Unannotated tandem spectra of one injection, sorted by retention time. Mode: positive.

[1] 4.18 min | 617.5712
86.0997   17
102.0597   13
159.0945   37
166.0631   19
175.1062   19
187.0832   13
209.1386   20
217.0844   13
220.1077   14
237.1356   100
238.1332   9
245.0694   11
350.2227   21
586.3066   9

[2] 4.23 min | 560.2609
110.0756   100
123.1370   66
129.1105   69
135.0314   58
207.1080   62
221.1071   57
242.0165   63
249.1487   68
266.1613   55
268.1436   67
558.2568   64

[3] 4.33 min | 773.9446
126.0256   6
337.2507   5
462.2673   22
463.2713   9
480.2777   100
481.2794   25
482.2773   14
496.2717   4
497.2740   3
498.2823   30
499.2880   5
514.2833   9
516.2960   7
517.2931   4

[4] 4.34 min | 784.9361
462.2628   19
463.2724   7
480.2759   100
481.2793   31
482.2735   17
496.2758   15
498.2881   30
499.2965   8
514.2875   13
516.2956   26
520.2671   7
536.2668   15
538.2816   40
539.2817   6

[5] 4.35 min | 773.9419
126.0228   8
460.2501   7
462.2668   30
463.2678   5
478.2573   13
480.2756   100
481.2822   33
482.2834   15
496.2715   27
498.2865   30
499.3090   6
514.2809   28
515.2787   8
516.2937   16

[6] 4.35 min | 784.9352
462.2640   19
480.2756   100
481.2788   28
496.2679   11
497.2543   8
498.2796   32
499.2929   7
514.2790   14
516.2883   14
533.3257   6
536.2737   6
537.2655   8
538.2726   29
539.2863   10

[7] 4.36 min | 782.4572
260.1061   20
462.2693   20
480.2751   100
481.2747   40
482.2724   24
496.2701   44
497.2744   20
498.2823   35
499.2901   17
514.2796   58
516.2952   24
517.3032   15
536.2646   41
538.2753   26

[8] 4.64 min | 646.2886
101.0722   5
120.0866   6
184.0632   8
198.0815   5
213.1620   6
216.1396   9
380.1837   6
462.2789   10
463.2720   5
554.2453   100
555.2506   18
556.2335   13
562.2597   5
627.3649   5

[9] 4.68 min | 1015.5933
126.0271   6
337.2494   13
462.2661   100
463.2703   43
464.2723   16
465.2786   5
480.2829   66
481.2781   40
498.2859   79
499.2905   22
500.2550   5
500.3186   6
516.2976   49
517.3062   15

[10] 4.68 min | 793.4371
462.2717   23
463.2724   32
464.2777   14
480.2753   56
481.2712   18
498.2851   43
499.2942   15
516.2928   42
517.2975   18
518.2991   18
533.3277   23
538.2781   100
539.2831   24
554.2520   11

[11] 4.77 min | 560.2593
120.0796   4
123.1231   3
126.0229   3
165.0914   4
184.0725   8
208.0606   4
235.0210   3
281.1973   3
347.1259   3
453.3276   3
484.2512   4
523.2718   5
540.2443   4
560.2634   100

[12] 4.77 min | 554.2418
148.0069   80
184.0743   27
337.2498   9
395.2573   25
413.2616   28
414.2638   9
484.2477   25
502.2631   29
503.2577   12
520.2744   25
536.2373   30
538.2831   29
539.2668   11
554.2441   100

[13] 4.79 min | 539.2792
148.0067   100
150.0064   14
239.1790   5
319.2405   7
359.2295   6
395.2500   18
396.2589   11
413.2654   29
414.2721   14
484.2510   45
485.2575   10
502.2598   22
520.2783   5
521.2698   6

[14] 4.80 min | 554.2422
104.1117   9
148.0079   31
227.1747   9
337.2491   9
395.2554   16
413.2709   19
484.2507   18
485.2404   14
502.2578   22
503.2575   13
520.2759   27
536.2293   19
538.2782   20
554.2477   100

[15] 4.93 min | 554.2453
86.0996   9
109.1055   8
148.0072   28
153.0245   8
184.0746   100
185.0791   8
228.1544   8
395.2564   14
413.2596   8
484.2403   10
485.2492   9
520.2772   11
536.2277   21
554.2446   35

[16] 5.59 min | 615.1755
132.9893   2
184.0777   2
260.1044   3
269.1349   2
285.2250   2
361.2126   3
462.2676   5
500.1712   2
502.2680   3
508.2539   2
536.1992   4
556.1694   11
557.1657   3
615.1786   100

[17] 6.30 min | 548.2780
91.0584   22
98.9889   12
105.0752   8
120.9719   9
135.1181   8
161.1361   11
171.1198   7
173.0221   15
184.0747   100
185.0794   38
203.1765   14
204.1808   8
361.2712   23
362.2834   10

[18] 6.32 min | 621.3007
121.1032   28
155.0129   34
184.0726   38
189.1673   19
209.0824   24
289.9354   20
353.9611   27
361.2614   33
414.9775   18
415.9803   18
455.9905   23
477.9846   54
540.0048   100
558.0211   48

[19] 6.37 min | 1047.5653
104.1109   4
184.0733   5
361.2697   2
502.2903   14
503.2984   3
520.3385   100
521.3408   28
522.3469   8
524.2715   2
526.2891   4
542.3201   18
543.3234   6
544.3373   8
545.3446   3

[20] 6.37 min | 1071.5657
104.1112   22
184.0751   18
502.2895   33
520.3376   100
521.3422   70
522.3466   15
526.2874   36
527.2969   23
542.3202   68
543.3295   26
544.3364   55
545.3457   21
568.3381   48
569.3396   21

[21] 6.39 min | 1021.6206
104.1091   8
184.0724   16
337.2658   7
478.2950   7
502.2880   4
502.3292   7
520.3380   100
521.3400   19
522.3468   8
542.3262   6
544.3385   13
545.3450   5
590.3183   5
591.3429   4

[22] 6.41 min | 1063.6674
104.1113   25
184.0746   13
483.2500   6
502.3222   4
520.3369   100
521.3429   27
542.3194   40
543.3209   13
544.3408   47
545.3443   18
546.2897   3
566.3283   4
1061.6595   6
1063.6782   11

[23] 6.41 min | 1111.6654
104.1118   43
184.0748   9
542.3215   39
543.3266   16
544.3416   65
545.3424   15
566.3262   65
567.3276   17
568.2636   13
568.3376   100
569.3444   26
590.3242   34
591.3239   13
1109.6624   18

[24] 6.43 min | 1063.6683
104.1118   15
184.0726   18
520.3403   100
521.3347   20
522.3463   14
542.3160   36
543.3242   24
544.2631   4
544.3347   49
545.3365   20
566.3331   6
569.3196   4
1061.6395   6
1063.6738   12

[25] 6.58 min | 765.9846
104.1109   14
184.0775   3
459.2497   11
460.2498   2
496.3354   7
497.3349   3
518.3203   100
519.3245   34
520.3231   5

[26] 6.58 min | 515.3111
104.1115   36
146.9849   6
313.2719   7
459.2471   100
460.2510   7

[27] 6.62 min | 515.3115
104.1109   32
146.9826   6
313.2728   5
459.2451   100
460.2465   7

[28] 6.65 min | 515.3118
86.1008   3
104.1117   39
146.9832   14
313.2732   5
459.2458   100
460.2467   6

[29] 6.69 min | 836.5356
86.1018   6
104.1105   29
184.0732   16
215.1419   3
223.0971   3
359.1333   3
459.2470   32
460.2578   5
479.3334   3
518.3189   100
519.3214   21
520.3030   4
576.5118   3
590.3149   3

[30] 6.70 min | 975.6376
104.1130   8
184.0842   5
185.0736   3
463.2310   3
478.3274   4
480.3171   5
496.3371   100
497.3393   19
498.3402   13
518.3289   7

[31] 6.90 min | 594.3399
121.1116   5
125.0036   15
181.0826   5
184.0750   100
185.0844   11
266.2798   7
295.1569   7
313.2697   7
386.3554   5
453.3129   9
459.2313   5
476.2404   5
487.2112   5
505.2312   6

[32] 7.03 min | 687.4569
184.0737   6
343.2189   9
347.1848   3
349.2124   2
365.1375   8
365.2028   100
366.1340   3
366.2078   23
367.2210   23
367.2640   2
368.2262   9

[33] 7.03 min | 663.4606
325.2102   14
326.2163   4
343.2220   100
344.2262   20
345.2280   3

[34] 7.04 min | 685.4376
116.9935   4
175.1149   2
184.0740   7
253.0780   4
307.1136   2
343.2224   9
347.1886   2
349.0129   2
365.1401   8
365.2027   100
366.1365   7
366.2064   28
367.2251   19
368.2223   4

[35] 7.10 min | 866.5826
146.9832   8
161.1316   4
184.0759   13
361.2799   4
487.2726   28
488.2799   6
511.8528   4
519.3117   4
544.3331   5
546.3495   100
546.7382   4
547.3524   24
548.3422   9
683.4750   4

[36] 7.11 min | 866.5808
91.0594   5
168.0827   4
184.0761   7
338.2592   4
365.2045   6
438.3313   4
487.2741   21
488.2810   10
545.3164   4
546.3475   100
547.3505   24
548.3101   4
548.3580   9
724.4355   3

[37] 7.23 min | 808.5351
104.1112   17
184.0735   42
487.2775   8
488.2723   2
524.3815   7
546.3515   100
547.3540   34
548.3621   8
805.5516   2
806.5627   3

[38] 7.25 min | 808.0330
104.1129   11
147.9908   5
184.0738   94
185.0767   8
487.2860   11
524.3733   6
546.3503   100
547.3555   20
548.3496   5
548.3921   4
627.5435   4
746.4751   6
804.5629   12
805.5629   11

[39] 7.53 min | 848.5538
125.0022   10
146.9619   7
146.9836   11
184.0744   100
185.0824   9
194.9888   6
206.1492   8
244.1338   7
342.8335   12
435.1977   7
546.3480   8
551.4005   6
780.5640   14
807.9967   16

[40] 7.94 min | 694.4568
103.0806   5
135.0085   11
159.1245   6
176.0663   7
181.0918   10
184.0748   100
185.0767   13
195.0882   5
207.0738   6
237.1099   11
450.2253   6
692.4238   7

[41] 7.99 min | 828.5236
89.0637   5
146.9871   10
171.0665   6
184.0318   6
184.0735   100
185.0735   6
195.1009   7
295.2063   5
420.2537   5
647.5082   8
648.4891   8
649.5129   13
771.5027   15
773.5187   8

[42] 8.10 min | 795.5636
89.0647   7
133.0900   10
140.0730   7
164.0091   10
184.0736   100
185.0827   10
191.1297   11
611.4326   6
651.5306   16
652.5323   9
653.5374   9
780.5474   6
793.4938   8
793.6044   10

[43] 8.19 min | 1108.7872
86.1035   3
721.4774   5
722.4835   3
754.5226   3
780.4669   4
780.5502   100
781.4359   2
781.5558   42
782.5574   13
783.5624   4
784.5973   3

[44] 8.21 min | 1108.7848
597.4855   2
721.4711   10
722.4897   2
754.5517   5
755.5274   2
756.5499   3
780.4380   3
780.5526   100
781.4859   3
781.5538   39
782.5564   18
783.5640   4

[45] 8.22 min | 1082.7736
159.1410   6
253.1443   5
257.0784   6
599.5040   6
696.4698   6
754.5366   100
755.5369   25
756.5452   11
757.5447   12
780.5469   22
781.5546   9

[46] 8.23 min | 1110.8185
146.9875   3
184.0745   4
235.1360   3
413.0826   2
721.4761   10
722.4857   5
723.4763   2
754.5392   3
780.5497   100
781.5502   32
782.5520   13
783.5674   5
786.7244   2
835.6010   2

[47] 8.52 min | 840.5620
85.0324   8
133.0900   6
146.9848   14
184.0737   100
185.0762   11
186.0765   10
196.1335   9
247.1927   7
263.1882   7
306.3006   7
654.5527   7
654.6312   7
781.5438   7
782.5285   8

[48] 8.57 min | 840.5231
129.0963   8
133.0897   7
147.1054   8
159.1393   12
177.1149   7
179.1081   8
184.0740   100
191.1301   15
205.1483   7
235.1561   8
419.1972   8
680.5018   9
782.5242   7
837.6149   11

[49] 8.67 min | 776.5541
86.1014   8
133.0913   16
146.9839   79
164.9937   9
184.0742   100
191.1122   8
385.2714   54
386.2809   7
392.2925   9
465.2364   9
575.4966   23
597.4772   47
635.5346   8
721.4713   29

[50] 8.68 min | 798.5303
89.0634   4
103.0797   8
120.9715   4
125.0031   4
133.0912   5
146.9828   5
147.1049   8
159.1400   4
177.1097   11
184.0748   100
185.0775   17
737.4479   4
755.5001   4
796.5076   4

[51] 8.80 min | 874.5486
86.0678   9
133.0867   9
134.0913   8
134.9866   7
147.1057   12
177.1121   10
184.0751   100
185.0800   7
189.1483   10
221.1427   7
235.1588   7
329.1912   8
403.2315   9
806.5686   15

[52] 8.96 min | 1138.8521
173.1318   5
184.0741   6
467.1880   5
597.4758   5
623.5046   5
721.4855   6
724.5209   6
753.5777   6
754.5516   7
780.5541   100
781.5524   58
782.5729   35
783.1659   5
783.5552   11

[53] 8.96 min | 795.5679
89.0652   6
103.0793   7
117.0957   5
131.0736   4
133.0889   7
147.1024   8
177.1119   5
184.0751   100
185.0760   5
191.1269   6
205.1431   6
791.5602   10
792.5809   19
793.5873   12

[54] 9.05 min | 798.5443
87.0507   8
89.0643   13
133.0862   16
147.1041   14
161.1127   9
177.1106   9
184.0756   100
185.0686   9
191.1285   17
205.1422   11
323.2413   7
657.5070   8
781.5670   10
798.5344   13

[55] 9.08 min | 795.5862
133.0906   6
147.0982   8
177.1123   10
184.0739   100
185.0747   7
191.1275   6
205.1454   6
651.5301   7
652.5436   7
780.5557   7
791.5623   7
792.5812   13
793.5811   7
793.6211   8

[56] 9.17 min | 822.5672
89.0661   12
133.0883   20
145.1258   6
148.1084   6
151.0919   5
177.1171   21
184.0757   100
185.0736   8
186.0750   6
191.1275   16
205.1423   8
377.2657   7
753.5983   8
820.5159   6

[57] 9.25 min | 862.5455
89.0637   9
133.0900   13
145.0946   8
146.9866   7
147.1016   8
184.0763   100
185.0825   14
191.1279   26
235.1581   12
249.1742   8
267.1729   7
678.4667   7
806.5525   7
860.6033   13

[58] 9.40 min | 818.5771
89.0667   4
103.0792   5
133.0873   8
146.9844   12
147.1052   4
164.0090   4
177.1133   4
184.0742   100
185.0760   11
191.1259   7
199.0927   4
635.5049   4
759.4920   3
814.5798   4

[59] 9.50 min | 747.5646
129.0948   13
133.0881   28
147.1026   21
177.1131   34
184.0746   100
185.0811   13
191.1300   13
255.1541   13
361.2759   23
389.3070   11
603.5350   29
604.5346   28
605.5487   12
747.5687   11

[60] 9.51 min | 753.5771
89.0665   9
133.0900   11
146.9845   35
184.0751   100
363.2864   9
364.2581   10
389.3031   34
390.3055   9
570.5149   25
571.4694   14
571.5211   11
694.5103   21
695.5172   12
753.5781   11

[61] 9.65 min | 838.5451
133.0896   14
145.1225   5
146.9843   13
147.1025   9
177.1161   11
184.0747   100
185.0840   5
205.1458   7
208.0039   7
235.1532   5
373.2162   6
654.4821   5
836.5552   5
838.5366   5

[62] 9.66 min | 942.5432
141.0849   3
146.9821   3
226.9516   5
481.2841   100
482.1942   2
482.2885   27
483.2806   8
485.2319   4
549.3378   3
747.5076   3
806.5783   11
807.5776   3
808.5797   5
940.5478   2

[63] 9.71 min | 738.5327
133.0894   13
146.9824   14
147.1046   8
159.1402   7
164.0086   22
177.1086   7
184.0733   100
185.0769   11
191.1287   16
199.0952   8
213.1096   7
267.1121   7
599.4857   9
683.4659   7

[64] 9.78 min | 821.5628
103.0794   17
133.0877   11
145.0874   7
146.9865   8
167.9820   9
177.1138   13
184.0745   100
185.0768   14
191.1321   16
199.0929   14
235.1487   8
293.1985   7
570.5219   9
754.5865   9

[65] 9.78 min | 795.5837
133.0885   26
147.1058   10
177.1143   22
184.0731   100
191.1281   19
203.1606   10
213.1120   11
651.5351   14
652.5417   15
653.5452   18
780.5529   11
791.5272   9
792.5627   19
793.5947   15

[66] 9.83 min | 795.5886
103.0800   11
145.1196   17
147.1058   23
177.1128   26
184.0755   100
191.1273   11
205.1411   13
213.1075   11
651.5179   14
654.5514   23
782.5692   13
791.5272   24
792.5453   25
793.5737   18

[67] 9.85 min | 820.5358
146.9821   4
147.1029   7
184.0743   100
185.0761   12
191.1321   4
205.1449   7
219.1603   4
271.1522   6
417.2419   4
694.5067   5
695.4895   5
753.5986   6
818.5797   11
820.5275   9

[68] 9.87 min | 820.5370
89.0663   10
133.0943   12
177.1124   10
181.0863   9
183.0718   8
184.0742   100
189.1513   9
191.1258   8
199.0984   11
213.1061   11
257.1379   9
373.2095   7
694.5145   9
753.5986   8

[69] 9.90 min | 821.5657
115.0785   8
133.0880   12
147.1065   10
159.1412   9
175.1384   8
177.1149   14
184.0733   100
185.0749   14
227.1271   8
637.4812   13
638.4829   8
754.5115   9
754.5966   8
756.5623   13

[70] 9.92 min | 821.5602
86.1038   15
127.0776   6
173.1158   6
177.1181   6
184.0746   100
213.1112   7
635.4987   7
637.4673   11
694.5142   11
695.4483   7
753.5909   9
756.5657   12
761.4770   8
818.5870   10

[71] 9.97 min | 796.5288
86.1020   6
117.0927   6
133.0895   6
146.9812   9
147.0987   9
177.1132   10
181.0900   7
184.0753   100
191.1287   6
654.5706   6
737.4688   10
780.5566   7
793.5941   8
796.5328   23

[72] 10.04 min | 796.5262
145.1209   13
146.9860   11
147.1068   15
159.1418   12
161.1261   12
178.1232   10
184.0746   100
185.0806   10
199.0988   14
271.1593   9
613.4932   13
756.5126   10
794.5078   10
796.5230   36

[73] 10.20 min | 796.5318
89.0636   8
147.1079   8
177.1118   9
184.0732   100
201.1618   14
203.1678   9
259.9648   8
301.1522   8
605.3937   8
737.4545   11
755.4913   9
794.4543   9
794.5087   11
796.5297   33

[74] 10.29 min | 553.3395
142.9414   18
181.0868   20
195.0984   10
205.0897   7
217.0959   7
255.1181   7
299.3415   6
311.2956   7
441.2179   22
442.2133   10
497.2756   65
498.2884   26
550.6269   100
551.6296   75

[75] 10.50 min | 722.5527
133.0910   9
135.0039   12
136.0818   7
176.0660   8
184.0718   33
185.0765   8
199.0992   7
244.9733   8
270.9819   7
293.1359   12
315.0091   13
515.4612   7
679.4299   8
722.5562   100

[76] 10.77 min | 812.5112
133.1138   7
135.0077   7
146.9811   11
181.0819   8
184.0739   100
185.0798   10
186.0779   7
197.0825   7
199.0952   11
223.1361   8
431.2409   7
474.9554   9
636.6385   7
810.5821   9

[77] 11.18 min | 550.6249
135.0065   6
135.0822   3
139.0741   3
161.1028   3
179.0713   3
181.0426   3
183.0944   3
195.0588   4
195.1012   3
296.3357   3
299.0714   3
299.3489   3
349.2081   4
550.6216   100

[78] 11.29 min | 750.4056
135.0024   8
173.1560   6
186.1243   5
226.9495   9
235.1364   5
263.1296   5
420.3165   5
674.5054   5
709.2869   8
709.3755   100
710.2974   6
710.3810   44
711.3773   39
712.3785   18

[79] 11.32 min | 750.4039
119.0127   5
132.9893   7
135.0074   6
149.0035   5
149.9983   5
153.0547   7
177.1243   5
271.0580   5
302.9557   6
329.1684   6
709.3719   100
710.3831   61
711.3749   49
712.3639   13

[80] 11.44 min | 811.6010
96.0928   6
101.0584   6
125.0068   7
133.0933   6
146.9889   11
183.0615   7
184.0754   100
185.0753   7
185.1320   5
237.1069   9
257.1384   7
369.1894   5
421.2231   7
627.5219   7

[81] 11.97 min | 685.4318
685.2794   1
685.4302   100

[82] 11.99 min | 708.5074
439.1942   7
440.2007   5
495.2627   63
496.2657   17
497.2684   5
551.3240   97
552.3270   36
553.3231   4
607.3878   100
608.3918   24
609.3962   9
663.4490   68
664.4504   26
665.4556   7

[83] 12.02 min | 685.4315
685.4314   100

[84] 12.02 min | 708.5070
439.1979   8
440.2032   4
495.2621   63
496.2685   16
497.2691   4
551.3266   97
552.3272   35
553.3301   13
607.3865   100
608.3910   33
609.3973   8
663.4484   74
664.4525   37
665.4563   6

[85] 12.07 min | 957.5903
158.9664   17
195.0860   5
226.9532   100
291.1876   7
293.1344   36
293.1690   12
294.1360   10
294.9398   7
295.1520   88
296.1481   26
297.1469   7
306.8650   7
685.4574   9
686.4479   6

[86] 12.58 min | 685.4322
153.0525   3
157.0611   4
180.0733   3
197.0799   8
235.0858   4
287.1202   4
337.1553   4
363.2152   3
389.2955   4
393.2307   4
411.2425   3
616.5576   6
617.5672   4
685.4364   100

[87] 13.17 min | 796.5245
146.9837   6
164.0101   8
184.0736   100
185.0780   6
385.2726   7
611.4601   4
613.4761   4
653.5471   11
655.5717   7
657.5247   5
738.4601   7
755.4988   8
794.6086   5
796.5252   40

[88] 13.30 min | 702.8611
90.9787   2
158.9683   18
184.0722   8
200.9538   3
202.9559   2
226.9517   100
227.9579   7
294.9395   5
362.9274   12
430.9191   8

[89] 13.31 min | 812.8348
184.0761   100
200.9533   7
226.9522   37
270.9754   9
336.9219   36
404.9134   25
472.9012   30
540.8820   31
608.8746   13
627.5270   7
650.8595   9
742.5399   6
809.5990   18
810.5934   14

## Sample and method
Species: Mus musculus
Instrument: maXis 4G
Preparation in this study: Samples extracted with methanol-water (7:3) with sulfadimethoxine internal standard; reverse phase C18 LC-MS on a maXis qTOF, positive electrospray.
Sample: material: blood; treatment: PLT bile acid gavage; extract: methanol-water (7:3)
Dataset: Bile acids gavage experiment
MassIVE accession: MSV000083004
